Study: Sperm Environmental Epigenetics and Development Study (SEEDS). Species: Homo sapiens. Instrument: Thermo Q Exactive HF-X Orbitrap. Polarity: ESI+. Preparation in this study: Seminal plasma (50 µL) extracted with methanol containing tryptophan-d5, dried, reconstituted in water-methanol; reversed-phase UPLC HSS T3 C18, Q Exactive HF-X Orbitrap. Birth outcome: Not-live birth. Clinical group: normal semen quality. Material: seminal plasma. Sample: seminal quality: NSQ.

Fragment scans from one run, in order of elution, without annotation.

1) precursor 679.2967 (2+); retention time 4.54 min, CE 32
strong (>30%): 679.2963
medium (5-30%): 141.0665 159.0763 528.7502 529.2350 586.2607
weak (<5%): 101.0710 124.0396 129.1026 187.0719 324.0807 430.1601 586.7585 670.2830

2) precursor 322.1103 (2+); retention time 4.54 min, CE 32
strong (>30%): 84.0445 86.0965 101.0709 214.0553 242.5654 256.5626 322.1111 354.0494
medium (5-30%): 132.1021 169.5307 178.5363 243.0668 257.0632 313.5984

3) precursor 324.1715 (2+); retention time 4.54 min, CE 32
strong (>30%): 74.0601 84.0444 203.1028 304.1611 417.2462 546.2891
medium (5-30%): 56.0499 86.0964 102.0552 140.0703 175.1190 185.0926 231.0981 433.2046

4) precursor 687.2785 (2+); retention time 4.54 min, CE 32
strong (>30%): 687.2792
medium (5-30%): 129.1026 536.7336 594.2480 594.7462 678.2748 678.7691
weak (<5%): 110.0714 141.0660 159.0766 493.2206 537.2347 669.7654 804.3693

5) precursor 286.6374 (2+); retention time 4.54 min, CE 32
strong (>30%): 84.0445 86.0965 197.1297 246.1165
medium (5-30%): 69.0699 87.0555 115.0504 129.0663 132.1025 198.0882 201.0987 255.1203 283.1039 313.1136

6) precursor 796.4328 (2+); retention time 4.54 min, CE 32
strong (>30%): 796.4268
medium (5-30%): 110.0714 129.1025 156.0769 201.1238 229.1189 344.1428
weak (<5%): 249.0951 266.1710 267.1073 415.1814 787.4321 787.9183 799.4341

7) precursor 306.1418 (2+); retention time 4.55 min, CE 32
strong (>30%): 86.0965 87.0555 115.0500 480.1921 497.2389
medium (5-30%): 84.0444 101.0712 132.1022 226.5908 240.5911 283.1361 384.1480 452.1851 554.2596

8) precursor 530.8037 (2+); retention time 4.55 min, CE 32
strong (>30%): 86.0964 110.0714 129.1025 156.0770 201.1235 682.3754
medium (5-30%): 84.0809 229.1192 455.2531 525.2896 532.8017 589.3522 624.8616 682.8638

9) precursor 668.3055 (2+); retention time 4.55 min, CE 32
strong (>30%): 101.0710 106.0498 129.1020 141.0659 159.0769 175.0727 187.0719 193.0816 216.0981 659.7977 668.3062 928.4375
medium (5-30%): 102.0553 355.1613

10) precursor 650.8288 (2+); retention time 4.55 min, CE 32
strong (>30%): 129.1021 187.1443 434.1909 578.6125 578.9397 650.8289 867.4182
medium (5-30%): 101.0710 110.0714 157.0963 215.1385 579.2707 867.8956 868.4550

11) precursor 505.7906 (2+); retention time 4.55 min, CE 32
strong (>30%): 129.1024 505.7915
medium (5-30%): 84.0808 116.0711 442.2740
weak (<5%): 70.0655 86.0966 222.1231 240.1345 386.2232 391.7188 434.2640 448.2623 771.4481

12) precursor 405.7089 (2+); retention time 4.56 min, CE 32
strong (>30%): 86.0964 136.0872 383.7138 384.2159
medium (5-30%): 84.0806 87.0559 110.0707 129.1024 164.0822 292.1385 309.6552 318.6640 327.1701 375.1993

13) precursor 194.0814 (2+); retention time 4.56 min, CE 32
strong (>30%): 72.0811 121.5444 135.0491 144.0551 147.9658 185.0763 194.0821
medium (5-30%): 84.9602 103.9395 130.5498 144.5574 165.9773 270.0773 288.0851

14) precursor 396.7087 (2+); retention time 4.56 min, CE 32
strong (>30%): 86.0966 106.0503 129.1022 187.1082
medium (5-30%): 60.0446 72.0808 84.0445 84.0806 88.0395 110.0718 142.0869 215.1030 216.1360 578.3109

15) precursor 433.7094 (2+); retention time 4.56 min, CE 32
strong (>30%): 84.0446 86.0965 110.0715 116.0705 201.1238 205.0814 411.7132
medium (5-30%): 70.0652 102.0550 143.0814 147.0768 225.0997 553.7807 610.3132

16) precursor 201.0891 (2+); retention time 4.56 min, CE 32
strong (>30%): 72.0809 135.0498 144.0551 159.0133 173.0493 185.0760 194.0813
medium (5-30%): 84.9600 86.0966 121.5444 130.5496 187.0197 270.0779 288.0861

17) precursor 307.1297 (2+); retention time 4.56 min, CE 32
strong (>30%): 86.0968 115.0515 136.0621 218.5823 232.5840 260.6067 292.9238
medium (5-30%): 84.0449 87.0562 111.0457 132.1020 178.3211 241.1005 289.6131

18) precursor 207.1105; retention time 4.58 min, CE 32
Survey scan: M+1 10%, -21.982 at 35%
strong (>30%): 207.1105
weak (<5%): 207.0188 207.1823 207.2015

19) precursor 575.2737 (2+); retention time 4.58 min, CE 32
strong (>30%): 84.0445 84.0809 101.0711 106.0500 110.0717 129.1023 175.0712 193.0819 216.0985 244.1310 272.1247 557.2665 742.3754
medium (5-30%): 226.1212

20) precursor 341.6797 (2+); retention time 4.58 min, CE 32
strong (>30%): 86.0966 110.0716 240.1395 273.1188 319.6849
medium (5-30%): 84.0812 132.1026 221.1034 225.1291 254.1382 304.6794 310.6809 320.1853 324.0895

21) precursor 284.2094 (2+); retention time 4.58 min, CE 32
strong (>30%): 81.0700 84.0809 110.0718 112.1123 219.6505 228.6550 251.6587 260.6631 266.6910 275.2075 284.2114
medium (5-30%): 58.0658 275.6994 286.0125

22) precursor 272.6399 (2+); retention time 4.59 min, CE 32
strong (>30%): 202.9122 216.0474 230.9064 258.9008
medium (5-30%): 68.2829 72.0808 84.0808 86.0968 160.0357 201.1238 203.8829 216.8934 218.8671 304.1649

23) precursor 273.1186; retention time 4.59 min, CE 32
strong (>30%): 273.1184
medium (5-30%): 216.0482 258.9026
weak (<5%): 70.0645 149.0676 160.0338 164.8983 174.0130 187.1433 202.9124 218.8677 220.8821 230.9069 261.9405

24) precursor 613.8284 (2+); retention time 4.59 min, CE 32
strong (>30%): 613.8289
medium (5-30%): 110.0713 129.1022 187.1449 658.3575
weak (<5%): 86.0962 185.0935 222.1239 235.0923 240.1362 332.1451 541.9402 542.2739 812.4002

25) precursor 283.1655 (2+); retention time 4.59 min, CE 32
strong (>30%): 219.1495 228.1544 251.1572 260.1627 283.1656
medium (5-30%): 110.0715 205.1517 228.6552 237.1602 251.6572 260.6642 274.1601 285.0101 301.0586

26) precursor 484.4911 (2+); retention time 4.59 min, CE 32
strong (>30%): 110.0721 327.0365 370.0938
medium (5-30%): 70.0654 84.0446 84.0811 86.0967 129.1030 159.1133 212.9981 300.0669 302.0091 369.0850 396.0762

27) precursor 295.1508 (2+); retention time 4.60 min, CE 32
strong (>30%): 86.0965 208.8843 218.8711 236.8785 250.8927 254.8902 268.9032
medium (5-30%): 84.0447 95.3074 190.8728 216.5682 219.5090 281.9119 310.2637

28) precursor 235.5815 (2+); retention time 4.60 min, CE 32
strong (>30%): 178.0683 187.0734 235.5815
medium (5-30%): 86.0966 169.0622 178.5673 187.5748 190.5659 199.5708 206.0635 225.0180 242.0440 284.0913 355.1288

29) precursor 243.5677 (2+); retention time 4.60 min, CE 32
strong (>30%): 90.0551 185.0467
medium (5-30%): 70.0288 88.0393 162.0442 176.0414 185.5485 191.0470 212.0513 235.0545 254.0590 282.0520 337.0594 397.0793

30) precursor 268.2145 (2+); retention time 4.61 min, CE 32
strong (>30%): 58.0656 81.0700 84.0809 99.0807 112.1122 201.6595 210.1733 250.6963 259.2096 259.7034 268.2144
medium (5-30%): 98.0968 129.1387 419.3448

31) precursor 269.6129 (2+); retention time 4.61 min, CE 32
strong (>30%): 81.0700 84.0807 99.0802 112.1122 211.1086 260.7086 261.1003 269.6141
medium (5-30%): 58.0657 202.6667 211.1818 242.1994 253.1196 421.3557

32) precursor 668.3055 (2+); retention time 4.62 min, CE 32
strong (>30%): 101.0710 106.0501 129.1025 141.0659 159.0770 175.0722 187.0718 193.0824 216.0980 303.1297 615.7861 659.7981 668.3070 928.4459

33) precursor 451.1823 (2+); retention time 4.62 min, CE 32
strong (>30%): 201.1235 204.0980 470.1568
medium (5-30%): 87.0554 170.0449 187.0711 225.0198 229.1194 302.1050 344.1480 355.1267 381.1076 451.1802 453.1327

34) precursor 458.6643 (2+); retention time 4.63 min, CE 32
strong (>30%): 84.0446 102.0551 124.0394 141.0661 159.0766 187.0718 594.2478 594.7435
medium (5-30%): 72.0809 106.0503 116.0708 201.1236 230.1588 585.2469

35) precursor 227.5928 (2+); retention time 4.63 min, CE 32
strong (>30%): 86.0965 183.9125 203.9370
medium (5-30%): 84.0811 160.0927 168.9244 179.0863 185.9285 186.9377 201.9236 213.9232 219.0817 219.5789 230.0032

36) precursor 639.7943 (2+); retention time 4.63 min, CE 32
strong (>30%): 101.0711 106.0504 110.0715 129.1029 181.0616 193.0823 216.0968 355.1625 639.7974
medium (5-30%): 105.0656 175.0703 383.1608 754.3177 1189.9158

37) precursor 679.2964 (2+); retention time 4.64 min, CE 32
strong (>30%): 679.2963
medium (5-30%): 141.0659 159.0763 528.7515 529.2377 586.2601
weak (<5%): 101.0713 102.0550 129.1028 187.0714 430.1663 586.7613 670.2866 670.7958

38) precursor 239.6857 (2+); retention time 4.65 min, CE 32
strong (>30%): 72.0808 137.0591 213.1621 222.1667 225.0421 407.2905
medium (5-30%): 131.1189 155.0713 157.1189 181.9171 213.6636 226.0494 227.0240 389.2817

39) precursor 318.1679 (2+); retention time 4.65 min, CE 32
strong (>30%): 84.0445 110.0712 130.0498 246.1542 255.1604 269.1577 295.1648 295.6803 318.1724
medium (5-30%): 85.0287 203.6287 218.1598 232.1593 454.2711

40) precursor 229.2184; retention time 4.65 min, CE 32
strong (>30%): 86.0965 116.0707
medium (5-30%): 70.0652
weak (<5%): 69.0701

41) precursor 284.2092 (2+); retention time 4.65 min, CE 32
strong (>30%): 84.0809 112.1124 275.2055 275.6993 284.2109
medium (5-30%): 58.0652 81.0701 98.0968 99.0811 129.1386 243.6894 266.2001 266.6912 286.0132

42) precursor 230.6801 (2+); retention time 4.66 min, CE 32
strong (>30%): 86.0965 87.1001 116.0707 117.0742
medium (5-30%): 70.0652 118.0753
weak (<5%): 71.0686

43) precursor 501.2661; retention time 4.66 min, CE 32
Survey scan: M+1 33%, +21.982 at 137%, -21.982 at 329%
strong (>30%): 273.1185
medium (5-30%): 110.0715
weak (<5%): 84.0445 84.0810 136.0793 136.0869 164.0827

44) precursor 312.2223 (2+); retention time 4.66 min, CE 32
strong (>30%): 299.0614 312.2223
medium (5-30%): 58.0654 84.0809 91.0549 112.1122 191.1186 280.1305 281.0524 285.1082 294.7041 303.1216 303.7103 304.2157

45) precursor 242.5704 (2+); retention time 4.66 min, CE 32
strong (>30%): 183.9123 227.9378
medium (5-30%): 104.1069 165.9011 184.9136 196.9194 201.9223 203.9379 213.9233 214.9301 219.9332 228.9960 229.9178
weak (<5%): 204.0533

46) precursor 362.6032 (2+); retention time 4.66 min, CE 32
strong (>30%): 130.0657 159.0921 353.5982 362.6021
medium (5-30%): 86.0967 110.0714 129.1018 158.0446 188.0714 194.0402 202.5562 203.0612 215.5620 354.0945

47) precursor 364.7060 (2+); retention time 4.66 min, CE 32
strong (>30%): 308.1637 364.7058
medium (5-30%): 70.0652 84.0443 86.0963 112.0867 128.0710 166.1142 175.1198 222.6535 230.6365 287.1798 308.6659 343.1836

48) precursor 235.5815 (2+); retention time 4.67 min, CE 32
strong (>30%): 187.0733 235.5827
medium (5-30%): 86.0965 169.0632 178.0678 187.5746 190.5663 196.0789 199.5718 206.0634 225.0180 243.0301 355.1293 373.1420

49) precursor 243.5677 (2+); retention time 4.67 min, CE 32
strong (>30%): 85.0284 185.0809
medium (5-30%): 83.0491 101.0597
weak (<5%): 60.0809 144.1019

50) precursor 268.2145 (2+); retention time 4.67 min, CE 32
strong (>30%): 81.0700 84.0808 99.0805 112.1122 194.0206 201.6591 210.1731 259.2096 259.7039 268.2143
medium (5-30%): 58.0653 129.1384 250.6974 419.3387

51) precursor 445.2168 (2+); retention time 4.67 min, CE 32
strong (>30%): 72.0808 84.0444 129.1023 355.1611
medium (5-30%): 84.0808 102.0550 118.0863 227.0650 239.1501 240.1339 337.1505 361.2077 472.2427 489.2668

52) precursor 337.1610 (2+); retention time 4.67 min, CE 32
strong (>30%): 70.0652 72.0806 84.0442 98.0962 102.0555 206.1020 213.1240 229.0987 302.1023 319.1363 433.2016
medium (5-30%): 152.0705 226.1181 276.1434

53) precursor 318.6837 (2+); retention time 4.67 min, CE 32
strong (>30%): 130.0499 295.6815 318.6833
medium (5-30%): 84.0445 86.0964 110.0718 227.0892 232.1550 246.1566 255.1623 269.1582 296.1841 352.2465 454.2671

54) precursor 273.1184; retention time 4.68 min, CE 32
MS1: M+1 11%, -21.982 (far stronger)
strong (>30%): 273.1183
medium (5-30%): 216.0482
weak (<5%): 77.9685 158.0186 160.0344 202.9125 208.9905 226.9551 230.9062 240.8908 255.1091 258.8999

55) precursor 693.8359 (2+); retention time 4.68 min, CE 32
strong (>30%): 693.8380
medium (5-30%): 101.0713 110.0715 129.1018 276.1550 620.3132 637.2943 637.7963 1176.5253
weak (<5%): 157.0963 195.0857 216.0985 684.8320 961.4460

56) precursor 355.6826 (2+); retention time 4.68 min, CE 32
strong (>30%): 72.0809 129.1022 224.0782 318.6837
medium (5-30%): 84.0443 86.0962 110.0716 178.0722 181.0615 226.1192 268.1422 284.0871 333.6891 337.1499

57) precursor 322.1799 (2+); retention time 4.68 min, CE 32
strong (>30%): 243.6438 300.1848 300.6859
medium (5-30%): 70.0654 72.0804 84.0444 86.0963 112.0878 166.1149 175.1182 218.8689 222.6556 244.1452 308.9017

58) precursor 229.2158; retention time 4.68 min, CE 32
strong (>30%): 86.0965 116.0707
medium (5-30%): 70.0652
weak (<5%): 69.0700

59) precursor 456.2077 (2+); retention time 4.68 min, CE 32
strong (>30%): 72.0809 447.2023 456.2073
medium (5-30%): 84.0445 84.0807 101.0710 102.0551 129.1023 355.1599 391.6903 397.6689 406.6743 447.7030 667.3281

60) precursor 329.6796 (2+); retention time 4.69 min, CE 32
strong (>30%): 70.0652 86.0965 98.9835 214.1295 215.9959
medium (5-30%): 84.0441 84.0803 129.1032 172.0064 197.0006 239.0842 301.0811 327.2158 493.9304
